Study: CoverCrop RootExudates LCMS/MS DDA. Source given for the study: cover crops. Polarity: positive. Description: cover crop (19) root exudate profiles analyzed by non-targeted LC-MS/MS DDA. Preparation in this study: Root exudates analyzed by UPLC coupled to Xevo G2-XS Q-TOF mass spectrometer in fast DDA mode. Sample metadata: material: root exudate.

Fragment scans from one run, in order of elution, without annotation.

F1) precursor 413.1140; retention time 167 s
vs (60-100%): [136.0632]
s (25-60%): [162.0371, 281.1066]
m (5-25%): [120.0641, 162.0450, 163.0405, 225.0734, 289.0698, 300.0650, 395.1947]

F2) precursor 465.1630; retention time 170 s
vs (60-100%): [230.1157, 258.1159, 420.1767]
s (25-60%): [145.0355, 149.0679, 183.0937, 242.1138, 242.1239, 286.1109, 420.1599]

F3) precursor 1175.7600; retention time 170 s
vs (60-100%): [1170.7274]
s (25-60%): [1135.9232, 1166.4067, 1170.0583, 1171.0823, 1175.7609]
m (5-25%): [1110.3920, 1167.4124, 1169.7115, 1170.4308]

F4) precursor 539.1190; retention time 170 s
vs (60-100%): [232.1677, 313.1012, 337.1317, 343.0978, 347.1003, 348.1000, 423.2011, 460.1989, 520.2562]
s (25-60%): [137.0840]

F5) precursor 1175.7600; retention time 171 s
vs (60-100%): [1170.4081]
s (25-60%): [1116.0474, 1116.4000, 1170.0531]
m (5-25%): [371.1261, 550.2192, 1104.0162, 1104.6801, 1107.3931, 1164.0370]

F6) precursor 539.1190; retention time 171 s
vs (60-100%): [347.1033]
s (25-60%): [356.0829, 388.2040]
m (5-25%): [158.0584, 213.1287, 215.0438, 305.0938, 349.1370, 429.1912, 521.2374]

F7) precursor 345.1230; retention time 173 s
vs (60-100%): [116.0746, 131.9801, 167.0378, 186.1139, 220.0586, 228.9749, 285.0912, 327.1563, 328.1273, 345.1267]

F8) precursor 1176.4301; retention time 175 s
vs (60-100%): [952.7779, 1115.3627, 1154.7617, 1165.0936, 1167.7751, 1170.0533, 1170.7369, 1171.0607]
s (25-60%): [924.1700, 1167.0524]

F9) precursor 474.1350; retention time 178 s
vs (60-100%): [219.0657, 265.0683]
s (25-60%): [175.0394]
m (5-25%): [109.0236, 131.0530, 233.0455, 266.0893, 326.1066, 374.1366, 457.2564]

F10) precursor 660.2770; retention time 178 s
vs (60-100%): [128.0268, 419.1906, 532.1409]
s (25-60%): [302.1140, 353.9532, 417.1881, 469.1441, 561.7707, 581.0383, 590.4224]

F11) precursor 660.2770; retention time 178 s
vs (60-100%): [207.0685, 274.1494, 287.1136, 323.1492, 345.1229, 447.2056, 450.1638, 480.1032, 527.8893, 607.1371]

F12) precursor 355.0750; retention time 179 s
vs (60-100%): [193.0494]
s (25-60%): [297.0916]
m (5-25%): [117.0652, 133.0281, 137.0641, 194.0535, 208.0491, 209.0566, 223.0204, 258.1031]

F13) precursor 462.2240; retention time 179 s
vs (60-100%): [133.0866]
s (25-60%): [89.0600, 283.1828]
m (5-25%): [177.1136, 195.1230, 205.0622, 223.1554, 283.1720, 320.0656, 365.1829]

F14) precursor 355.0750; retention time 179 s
vs (60-100%): [193.0477]
m (5-25%): [127.0414, 133.0285, 139.0741, 177.1168, 194.0549, 243.1712, 254.1202, 297.1049, 338.2210]

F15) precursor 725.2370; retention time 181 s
vs (60-100%): [725.2382]
m (5-25%): [127.0511, 213.1246, 322.1132, 423.0977, 448.3105, 480.1716, 481.1605, 595.2426, 700.1444]

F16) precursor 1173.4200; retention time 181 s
vs (60-100%): [1173.4155]
m (5-25%): [585.2073, 1097.0471, 1104.6903, 1112.3503, 1134.6625, 1141.0669, 1141.8324, 1165.3884, 1167.3800]

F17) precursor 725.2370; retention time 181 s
vs (60-100%): [725.2473]
m (5-25%): [151.0448, 167.0477, 294.0611, 329.1853, 504.2656, 508.6651, 533.1362, 595.1740, 680.1436]

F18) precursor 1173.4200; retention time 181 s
vs (60-100%): [1092.9941, 1113.3654, 1119.3691, 1144.0248, 1151.9053]
s (25-60%): [774.9875, 816.2719, 1030.0947, 1105.7241, 1113.0331]

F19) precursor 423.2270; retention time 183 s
vs (60-100%): [213.1284]
s (25-60%): [310.1766]
m (5-25%): [70.0660, 98.0606, 166.0824, 214.1324, 217.1078, 285.0793, 310.1920, 406.2148]

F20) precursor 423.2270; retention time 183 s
vs (60-100%): [213.1239]
s (25-60%): [183.1495, 293.1401]
m (5-25%): [86.1035, 195.1140, 203.0528, 211.1384, 310.1772, 310.1932, 406.2591]

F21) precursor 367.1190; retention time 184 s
vs (60-100%): [194.0823, 233.0691]
s (25-60%): [189.0481, 196.0575, 233.0797, 236.0783, 277.0855, 321.0953, 321.1198, 349.1395]

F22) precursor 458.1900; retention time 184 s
vs (60-100%): [296.1674]
s (25-60%): [204.1307, 226.0473, 237.0231, 296.1503, 297.1719]
m (5-25%): [315.0672, 367.0027, 396.0731, 402.9341]

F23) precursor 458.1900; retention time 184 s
vs (60-100%): [296.1605]
s (25-60%): [173.0956]
m (5-25%): [86.0971, 128.0898, 139.0714, 294.0759, 307.1159, 312.9977, 347.0890, 440.2535]

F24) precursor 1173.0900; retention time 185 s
vs (60-100%): [1173.0972]
s (25-60%): [317.1979, 599.2000, 941.3223, 987.1341, 1039.0415, 1150.0142, 1150.3484, 1159.0612, 1168.4073]

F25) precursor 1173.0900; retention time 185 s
vs (60-100%): [605.6436, 880.7153, 1165.4277, 1167.4232, 1167.7334, 1169.6527]
s (25-60%): [325.1048, 1112.2548, 1113.0203, 1113.7305]

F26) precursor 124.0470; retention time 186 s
vs (60-100%): [77.0385]
s (25-60%): [79.0554, 106.0663]
w (0-5%): [51.0281, 66.0498, 69.0400, 78.0394, 78.0447, 80.0620, 107.0634]

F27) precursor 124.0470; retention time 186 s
vs (60-100%): [77.0392]
s (25-60%): [79.0549, 106.0660]
m (5-25%): [78.0412]
w (0-5%): [51.0215, 66.0487, 78.0326, 83.0653, 104.0548, 107.0733]

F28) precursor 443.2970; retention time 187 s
vs (60-100%): [200.1289, 395.1310, 425.3200]
s (25-60%): [127.0405, 138.0582, 167.0703, 231.2313, 322.2484, 343.2980, 425.2356]

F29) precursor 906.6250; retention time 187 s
vs (60-100%): [902.5638]
s (25-60%): [866.3194, 869.5806, 870.3179, 870.8096, 902.0766, 903.0524]
m (5-25%): [792.5280, 857.2921, 902.3214]

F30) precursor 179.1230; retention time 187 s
vs (60-100%): [136.1010]
m (5-25%): [77.0451, 81.0551, 94.0644, 95.0610, 96.0795, 121.0776, 122.0835, 137.1074]
w (0-5%): [135.0981]

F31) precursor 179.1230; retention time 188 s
vs (60-100%): [136.0987]
s (25-60%): [121.0773]
m (5-25%): [79.0555, 81.0562, 105.0436, 121.0862, 122.0789, 135.0917, 137.1053, 149.1113]

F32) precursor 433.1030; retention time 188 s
vs (60-100%): [132.0466]
m (5-25%): [85.0304, 127.0346, 127.0428, 145.0464, 145.0570, 174.0664, 216.9812, 230.9969, 231.0098]

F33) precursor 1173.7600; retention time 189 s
vs (60-100%): [1173.7539]
m (5-25%): [436.1784, 891.7108, 935.1245, 1029.7556, 1055.9385, 1072.0981, 1113.7302, 1130.2708, 1155.4058]

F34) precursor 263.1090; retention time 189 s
vs (60-100%): [120.0805]
s (25-60%): [116.0704]
m (5-25%): [102.0962, 103.0577, 116.0787, 120.0907, 121.0835, 148.0464, 205.1024, 245.0486]

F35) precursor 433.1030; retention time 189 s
vs (60-100%): [127.0410]
s (25-60%): [97.0328, 132.0396, 132.0465, 216.9903]
m (5-25%): [85.0310, 109.0293, 145.0612, 198.1301, 230.9938]

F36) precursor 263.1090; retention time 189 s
vs (60-100%): [120.0800]
m (5-25%): [70.0708, 103.0517, 109.0929, 116.0676, 116.0729, 135.0702, 144.0795, 148.0396, 182.0789]

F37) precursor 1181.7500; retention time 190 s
vs (60-100%): [1176.0892, 1176.3837, 1181.7650]
s (25-60%): [1112.3994, 1175.3949, 1175.7002, 1176.0441, 1176.7037, 1177.0459]
m (5-25%): [1115.6875]

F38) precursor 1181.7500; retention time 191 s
vs (60-100%): [1173.1105, 1176.0554, 1177.0200, 1181.7485]
s (25-60%): [723.6954, 1121.0580, 1162.1050, 1175.7450, 1176.3882, 1177.1061]

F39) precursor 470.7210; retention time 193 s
vs (60-100%): [212.1023, 213.1140, 240.1318, 326.1533, 455.3517]
s (25-60%): [129.1007, 229.1010, 237.1417, 372.1965, 418.0299]

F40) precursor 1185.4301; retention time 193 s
vs (60-100%): [1185.4148]
s (25-60%): [1179.0593, 1179.4060]
m (5-25%): [239.1004, 1097.0358, 1125.3177, 1146.0719, 1160.3983, 1179.6923, 1180.0686]

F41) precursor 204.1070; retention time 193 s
vs (60-100%): [160.1122, 161.1193, 162.1350]
s (25-60%): [132.0841, 134.0954, 157.0585, 161.0451, 161.1291, 162.1263, 176.1069]

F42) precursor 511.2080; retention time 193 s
vs (60-100%): [213.1226, 511.2039]
s (25-60%): [139.0581]
m (5-25%): [127.0706, 185.0859, 213.1345, 232.0722, 351.0408, 363.6535, 470.1766]

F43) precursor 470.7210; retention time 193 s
vs (60-100%): [114.0916, 114.1013, 147.0750, 212.1076, 223.1530, 454.2579]
s (25-60%): [183.1192, 271.1775, 344.0094, 453.1888]

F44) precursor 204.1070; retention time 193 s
vs (60-100%): [160.1188, 162.1311]
s (25-60%): [131.0512, 133.0891, 161.1354, 163.1272, 174.0579, 176.0529, 176.0664, 176.1116]

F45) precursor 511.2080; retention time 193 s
vs (60-100%): [213.1273]
s (25-60%): [70.0670, 441.7989]
m (5-25%): [116.0704, 233.1486, 264.1058, 283.1407, 284.1309, 311.9338, 315.0586]

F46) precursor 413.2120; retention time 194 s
vs (60-100%): [118.0876, 296.1640]
s (25-60%): [118.0952]
m (5-25%): [119.0893, 163.0645, 297.1671, 357.0218]
w (0-5%): [145.0670, 260.0545, 368.0749]

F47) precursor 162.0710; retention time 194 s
vs (60-100%): [147.0772]
s (25-60%): [146.0704, 147.0848]
m (5-25%): [118.0678, 132.0854, 134.0975, 134.1035, 146.0781, 146.0873, 146.1017]

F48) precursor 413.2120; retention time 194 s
vs (60-100%): [118.0889, 296.1634]
m (5-25%): [297.1639, 297.1739, 355.1330, 371.1776]
w (0-5%): [107.0501, 249.9913, 279.0399, 300.0922]

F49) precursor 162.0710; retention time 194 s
vs (60-100%): [146.0730]
s (25-60%): [134.0988, 147.0768]
m (5-25%): [119.0767, 120.0591, 120.0837, 132.0785, 146.0996, 147.0691, 147.0880]

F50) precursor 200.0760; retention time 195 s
vs (60-100%): [157.0878]
s (25-60%): [105.0748, 158.0948]
m (5-25%): [129.0694, 154.0590, 154.0702, 156.0833, 156.0910, 157.0984, 182.0795]

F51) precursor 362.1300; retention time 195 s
vs (60-100%): [127.0721]
s (25-60%): [152.1061, 165.0500, 193.0475, 216.0887, 288.1536, 288.1657, 316.1534]
m (5-25%): [162.0933, 344.1447]

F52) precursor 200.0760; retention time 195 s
vs (60-100%): [157.0899]
s (25-60%): [158.0931]
m (5-25%): [89.9461, 96.9621, 96.9664, 116.9282, 117.9360, 130.0468, 156.0782, 171.0575]

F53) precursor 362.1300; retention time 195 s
vs (60-100%): [127.0778, 165.0573, 216.0900]
s (25-60%): [127.0719, 165.0501, 167.0716, 206.0838, 288.1588, 316.1510, 344.1483]

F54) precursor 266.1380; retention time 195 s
vs (60-100%): [127.0723, 139.0741]
m (5-25%): [81.0739, 81.0778, 105.0352, 123.0459, 140.0698, 161.1072, 177.0571, 222.1582]

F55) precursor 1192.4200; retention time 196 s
vs (60-100%): [1107.0299, 1134.0087, 1161.3939, 1173.4277]
s (25-60%): [180.0796, 886.3651, 939.6549, 1177.7764, 1178.0903, 1188.0370]

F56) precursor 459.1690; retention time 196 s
vs (60-100%): [312.9930, 459.1756]
s (25-60%): [297.1415, 333.0844]
m (5-25%): [212.0634, 260.0972, 284.0464, 314.9991, 441.0848, 441.2700]

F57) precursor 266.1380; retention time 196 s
vs (60-100%): [127.0735, 139.0724]
m (5-25%): [85.0487, 97.0587, 112.1161, 127.0820, 129.0786, 140.1106, 169.0978, 221.0637]

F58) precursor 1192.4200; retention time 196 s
vs (60-100%): [1091.7052, 1179.0343, 1186.4048]
s (25-60%): [397.1849, 1067.6801, 1154.0496, 1162.0308, 1174.1350, 1186.7290, 1188.0367]

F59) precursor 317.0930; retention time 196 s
vs (60-100%): [217.1033, 236.1054]
s (25-60%): [86.0992, 143.0765, 189.0067, 216.9919, 243.1488, 259.1120, 259.1292, 286.1808]

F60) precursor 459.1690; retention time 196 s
vs (60-100%): [312.9929, 313.0067]
s (25-60%): [314.0044]
m (5-25%): [175.0960, 177.0321, 279.1532, 295.1584, 356.0409, 442.2174, 459.1741]

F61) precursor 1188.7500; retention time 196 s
vs (60-100%): [1184.3903, 1184.7450]
s (25-60%): [1128.3660, 1159.7307, 1172.4701, 1183.0566, 1183.3672, 1183.3942, 1183.4867, 1184.0491]

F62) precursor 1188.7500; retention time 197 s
vs (60-100%): [1188.7336]
m (5-25%): [879.4302, 897.6478, 1041.1731, 1078.6960, 1178.7726, 1183.7172, 1184.0562, 1184.3929, 1184.4293]

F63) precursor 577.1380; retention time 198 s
vs (60-100%): [325.0711]
s (25-60%): [349.0716]
m (5-25%): [295.0620, 326.0782, 350.0682, 350.0847, 379.0779, 391.0749, 409.0950, 427.0938]

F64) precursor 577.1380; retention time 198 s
vs (60-100%): [325.0720]
s (25-60%): [349.0781]
m (5-25%): [295.0557, 295.0685, 349.0598, 350.0918, 380.0946, 391.0827, 409.0872, 427.1127]

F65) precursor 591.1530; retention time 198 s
vs (60-100%): [295.0618, 409.0946, 427.1039]
s (25-60%): [325.0702, 349.0692, 379.0856, 391.0850]
m (5-25%): [392.0826, 410.0984, 428.1122]

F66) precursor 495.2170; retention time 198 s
vs (60-100%): [127.0373, 178.0580, 186.0693, 213.1286, 375.1960, 379.2831, 398.1770, 452.2316, 476.9750]
s (25-60%): [253.1023]

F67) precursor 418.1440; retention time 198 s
vs (60-100%): [305.0857]
m (5-25%): [95.0953, 143.0390, 256.1127, 256.1247, 259.0821, 265.1065, 305.1062]
w (0-5%): [175.0797, 265.0399]

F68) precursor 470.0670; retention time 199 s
vs (60-100%): [209.0296]
s (25-60%): [209.0179, 228.1684, 230.2223, 240.0757, 337.2094, 343.3061, 452.3645, 453.3343, 453.3522]

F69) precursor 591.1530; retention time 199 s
vs (60-100%): [325.0735, 427.1028]
s (25-60%): [295.0591, 349.0677, 379.0827, 391.0848, 409.0945]
m (5-25%): [296.0744, 349.0818, 428.1060]

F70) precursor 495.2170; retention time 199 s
vs (60-100%): [116.0748, 132.0983, 214.1394, 262.1440, 283.0573, 375.1961, 393.2058, 403.0735]
s (25-60%): [218.1255, 266.1208]

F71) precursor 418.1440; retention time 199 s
vs (60-100%): [305.0840]
m (5-25%): [143.0287, 256.1127, 256.1248, 306.0959]
w (0-5%): [127.0746, 152.0833, 203.0435, 306.0839, 306.1585]

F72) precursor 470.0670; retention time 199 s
vs (60-100%): [209.0284, 210.1522, 453.3423]
s (25-60%): [100.1179, 244.2144, 248.1062, 322.2447, 343.3072, 435.3397, 452.3575]

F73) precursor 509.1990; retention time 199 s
vs (60-100%): [121.0686, 137.0564, 202.0582, 203.0664, 264.0714, 341.1041, 379.1706, 392.1309, 491.2509, 492.2159]

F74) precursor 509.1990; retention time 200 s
vs (60-100%): [100.0879, 260.0547, 325.0870, 357.1612, 490.2677]
s (25-60%): [185.0865, 248.0704, 308.0821, 449.1866, 492.1824]

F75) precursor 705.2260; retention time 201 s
vs (60-100%): [679.0068]
m (5-25%): [226.0802, 411.2118, 418.2026, 430.2275, 456.1518, 467.2541, 497.0176, 608.3455, 670.1750]

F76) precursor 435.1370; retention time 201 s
vs (60-100%): [177.0568]
s (25-60%): [127.0750, 145.0311, 177.0659]
m (5-25%): [127.0639, 241.1004, 245.1041, 252.1366, 395.1246, 405.2047]

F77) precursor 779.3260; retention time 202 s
vs (60-100%): [779.3292]
w (0-5%): [427.1128, 456.1267, 479.1521, 524.5783, 570.0528, 681.2495, 700.2888, 761.3220, 762.1847]

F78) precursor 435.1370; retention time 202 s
vs (60-100%): [127.0753, 177.0555]
s (25-60%): [138.0674, 177.0628]
m (5-25%): [97.0357, 169.0876, 351.1060, 359.1071, 383.9951, 392.1581]

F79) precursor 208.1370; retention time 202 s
vs (60-100%): [84.9599]
s (25-60%): [84.9673]
m (5-25%): [81.0674, 107.0542, 109.0709, 119.0890, 126.0929, 128.9921, 138.9685, 138.9759]

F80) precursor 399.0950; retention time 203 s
vs (60-100%): [341.1141]
s (25-60%): [297.0865, 298.0848, 339.0997, 342.1248]
m (5-25%): [127.0462, 239.0886, 341.1443, 346.1684, 381.0987]

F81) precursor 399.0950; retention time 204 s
vs (60-100%): [341.1209]
m (5-25%): [102.0562, 114.0614, 155.0925, 221.1744, 291.0804, 297.0912, 320.0977, 339.0938, 342.1266]

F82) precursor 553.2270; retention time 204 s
vs (60-100%): [245.0886, 323.1550, 333.1546, 428.2031, 517.3101, 518.2095]
s (25-60%): [324.0664, 406.1848, 528.7799, 535.9970]

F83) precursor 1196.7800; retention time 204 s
vs (60-100%): [1190.7365]
s (25-60%): [1059.2563, 1152.4120, 1157.3834, 1159.0629, 1191.0623, 1191.0927, 1191.7694, 1192.4022, 1196.7892]

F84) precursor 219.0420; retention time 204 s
vs (60-100%): [173.0716]
m (5-25%): [95.0634, 115.0538, 141.0136, 145.0674, 155.0614, 174.0581, 174.0769, 174.0884, 201.0686]

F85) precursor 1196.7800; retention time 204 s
vs (60-100%): [1191.0710, 1191.4254]
s (25-60%): [1186.4003, 1189.4237, 1190.7374, 1190.7642, 1191.7396]
m (5-25%): [1157.7030, 1182.3677, 1191.7692]

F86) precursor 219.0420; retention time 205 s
vs (60-100%): [173.0673]
m (5-25%): [121.0874, 130.0689, 141.0083, 145.0714, 158.0318, 159.0481, 173.0802, 178.1276, 201.0709]

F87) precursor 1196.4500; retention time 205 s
vs (60-100%): [1190.4244, 1190.7656]
s (25-60%): [1147.1029, 1184.3763, 1185.0643, 1191.0977, 1191.4342, 1192.0695]
m (5-25%): [1166.0829, 1185.3796]

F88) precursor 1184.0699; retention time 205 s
vs (60-100%): [469.0523, 1051.3411, 1163.4000, 1169.7023, 1172.7546]
s (25-60%): [70.0662, 297.1342, 553.1973, 896.7654, 1136.9210]

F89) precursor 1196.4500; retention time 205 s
vs (60-100%): [1190.7476]
s (25-60%): [1050.3846, 1158.4084, 1186.0907, 1190.4128, 1190.7748, 1191.0743, 1192.0865]
m (5-25%): [1157.7367, 1182.3719]

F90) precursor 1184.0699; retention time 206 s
vs (60-100%): [348.0186, 861.0953, 1059.3267, 1086.0170, 1134.0758, 1174.0281, 1178.6855, 1184.0676]
s (25-60%): [581.5536, 1124.6777]

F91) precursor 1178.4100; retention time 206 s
vs (60-100%): [826.0863, 1067.8661, 1071.1628, 1081.1106, 1173.3818]
s (25-60%): [648.8287, 1018.3176, 1105.1093, 1118.0043, 1172.7164]

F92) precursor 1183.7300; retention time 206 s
vs (60-100%): [966.0205, 1014.8568, 1169.3998, 1177.6919, 1177.7268]
s (25-60%): [643.9488, 664.3016, 989.2834, 1101.8147, 1150.7412]

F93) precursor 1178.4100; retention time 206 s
vs (60-100%): [1178.3955]
m (5-25%): [582.1725, 789.1990, 802.3795, 820.1580, 898.2856, 936.3295, 1044.2081, 1107.5439, 1131.8463]

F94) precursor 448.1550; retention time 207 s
vs (60-100%): [420.1866]
s (25-60%): [86.1005, 175.0483, 220.0863, 238.1100, 251.0378, 390.1750]
m (5-25%): [137.0659, 175.0412, 318.1701]

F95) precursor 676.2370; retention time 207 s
vs (60-100%): [676.2328]
s (25-60%): [414.0570, 443.3681]
m (5-25%): [129.0685, 246.0873, 296.0764, 408.7530, 544.2819, 545.2177, 645.1260]

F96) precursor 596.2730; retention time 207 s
vs (60-100%): [578.2822]
s (25-60%): [190.1234, 354.0873, 404.9780, 560.2728]
m (5-25%): [114.0775, 190.1320, 311.1034, 330.1270, 579.2773]

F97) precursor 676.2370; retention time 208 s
vs (60-100%): [128.0443, 284.2119, 360.6824, 400.1426, 545.1267, 551.2015, 570.1193, 623.0374, 635.3172, 662.2997]

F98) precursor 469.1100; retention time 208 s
vs (60-100%): [317.0818]
s (25-60%): [142.0541, 146.0619, 245.0826, 323.2104, 355.1676, 357.2072, 390.1556, 394.6959, 409.1960]

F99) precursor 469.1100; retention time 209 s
vs (60-100%): [193.0460, 275.0231, 303.1737, 310.1287, 317.0665, 317.0965, 377.1148, 423.2515]
s (25-60%): [186.1328, 223.1446]

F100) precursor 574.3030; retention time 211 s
vs (60-100%): [213.1218, 213.1326]
m (5-25%): [197.1405, 254.1584, 263.1338, 263.1521, 312.1326, 312.1941, 460.2687, 530.3898]
